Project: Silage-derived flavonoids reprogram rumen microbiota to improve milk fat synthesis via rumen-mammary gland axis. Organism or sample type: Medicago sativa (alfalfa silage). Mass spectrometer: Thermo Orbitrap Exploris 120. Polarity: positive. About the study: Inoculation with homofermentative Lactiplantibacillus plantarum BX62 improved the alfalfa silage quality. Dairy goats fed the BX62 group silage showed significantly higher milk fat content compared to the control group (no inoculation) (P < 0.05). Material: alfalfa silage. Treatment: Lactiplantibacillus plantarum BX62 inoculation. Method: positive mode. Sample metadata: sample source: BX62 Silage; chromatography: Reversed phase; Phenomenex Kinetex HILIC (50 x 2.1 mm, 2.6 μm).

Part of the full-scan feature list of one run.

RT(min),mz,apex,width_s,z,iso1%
4.62,374.2898,2.9e6,4,-,-
4.62,391.2456,2.0e6,3,-,-
4.62,381.2405,1.5e6,3,-,-
4.63,389.2662,4.3e6,6,1,25
4.63,344.3156,2.2e6,6,1,28
4.63,356.3156,2.1e6,5,-,-
4.63,249.2210,1.7e6,7,-,-
4.63,531.3480,1.3e6,2,-,-
4.63,353.2671,5.1e6,3,-,-
4.63,295.2621,3.2e6,3,-,-
4.63,407.2772,3.2e6,7,-,-
4.63,435.2714,2.4e6,3,1,32
4.63,313.2735,2.3e6,3,-,-
4.63,716.5520,2.2e6,3,1,37
4.63,526.3940,1.5e6,3,1,43
4.63,413.2890,1.4e6,3,-,-
4.64,310.2374,9.1e6,5,1,21
4.64,331.2839,3.0e6,3,1,21
4.64,409.2735,3.0e6,5,1,24
4.64,457.3677,1.9e6,3,1,34
4.64,721.5071,1.6e6,3,1,48
4.64,237.1846,1.5e6,8,-,-
4.64,278.1880,1.3e6,3,-,-
4.64,345.2998,4.9e6,4,-,-
4.64,203.1791,3.7e6,3,1,18
4.64,309.2786,3.4e6,4,-,-
4.64,351.2889,2.8e6,3,-,-
4.64,354.2630,1.9e6,3,-,-
4.64,327.2532,1.7e6,3,-,-
4.65,327.2892,8.7e6,4,-,-
4.66,358.2947,7.4e6,5,1,24
4.66,349.2734,5.6e6,5,1,22
4.66,378.2996,4.4e6,4,1,23
4.66,322.2360,1.8e6,5,-,-
4.66,497.3438,1.6e6,3,1,33
4.66,387.2558,1.3e6,3,-,-
4.66,331.2243,8.7e6,3,1,21
4.66,219.1741,7.6e6,3,1,17
4.66,323.2215,6.4e6,2,1,21
4.66,396.3106,5.1e6,4,1,26
4.66,345.2034,3.6e6,3,1,19
4.66,277.1798,1.9e6,3,-,-
4.66,258.2425,1.9e6,4,-,-
4.66,345.1826,1.5e6,3,-,-
4.66,670.5099,1.4e6,3,-,-
4.66,448.3632,1.3e6,2,-,-
4.67,314.2686,4.7e6,3,1,22
4.67,103.0864,4.7e6,2,-,-
4.67,76.0392,2.6e6,2,-,-
4.67,87.0914,2.1e6,4,-,-
4.67,289.2159,1.9e6,4,-,-
4.67,88.0755,1.9e6,5,-,-
4.67,100.0755,1.8e6,33,-,-
4.67,845.5010,1.8e6,3,1,56
4.67,101.0707,1.4e6,4,-,-
4.67,104.1068,1.4e6,4,-,-
4.67,83.0602,1.3e6,2,-,-
4.67,423.2715,9.0e6,3,-,-
4.67,446.2877,6.3e6,2,1,22
4.67,241.1796,5.1e6,4,1,16
4.67,418.2923,3.9e6,4,1,35
4.67,352.2839,3.9e6,4,1,22
4.67,453.3185,3.6e6,3,1,30
4.67,554.5141,3.1e6,18,-,-
4.67,335.1980,3.1e6,3,-,-
4.67,489.3187,2.8e6,3,1,29
4.67,283.2267,2.0e6,4,-,-
4.67,483.3225,1.8e6,3,-,-
4.67,615.4042,1.8e6,18,1,51
4.67,645.2319,1.5e6,2,-,-
4.67,411.3101,1.4e6,10,-,-
4.68,386.3264,6.1e6,4,1,24
4.68,99.0550,6.0e6,4,-,-
4.68,565.2443,4.7e6,2,1,36
4.68,375.2505,4.7e6,4,1,24
4.68,643.4181,4.2e6,3,1,42
4.68,645.4334,3.4e6,4,1,40
4.68,74.0599,3.3e6,3,-,-
4.68,421.2926,3.2e6,3,1,30
4.68,371.3263,2.3e6,3,-,-
4.68,391.2827,1.9e6,5,-,-
4.68,611.2500,1.7e6,2,-,-
4.68,635.2865,1.7e6,2,1,38
4.68,201.1483,1.6e6,4,-,-
4.68,502.3554,1.6e6,3,-,-
4.69,639.2450,9.0e6,2,1,40
4.69,299.2579,6.7e6,3,1,20
4.69,367.2629,6.6e6,2,1,28
4.69,377.2664,6.2e6,3,-,-
4.69,597.5090,5.1e6,2,1,42
4.69,655.4986,5.0e6,3,1,39
4.69,403.2457,4.8e6,2,1,28
4.69,433.2924,4.3e6,3,1,28
4.69,349.2523,3.3e6,2,1,23
4.69,677.4802,3.2e6,4,1,41
4.69,547.3606,2.4e6,4,1,37
4.69,531.3658,2.4e6,2,1,33
4.69,398.2900,2.1e6,6,-,-
4.69,193.1584,2.1e6,3,-,-
4.69,430.3162,2.0e6,3,1,38
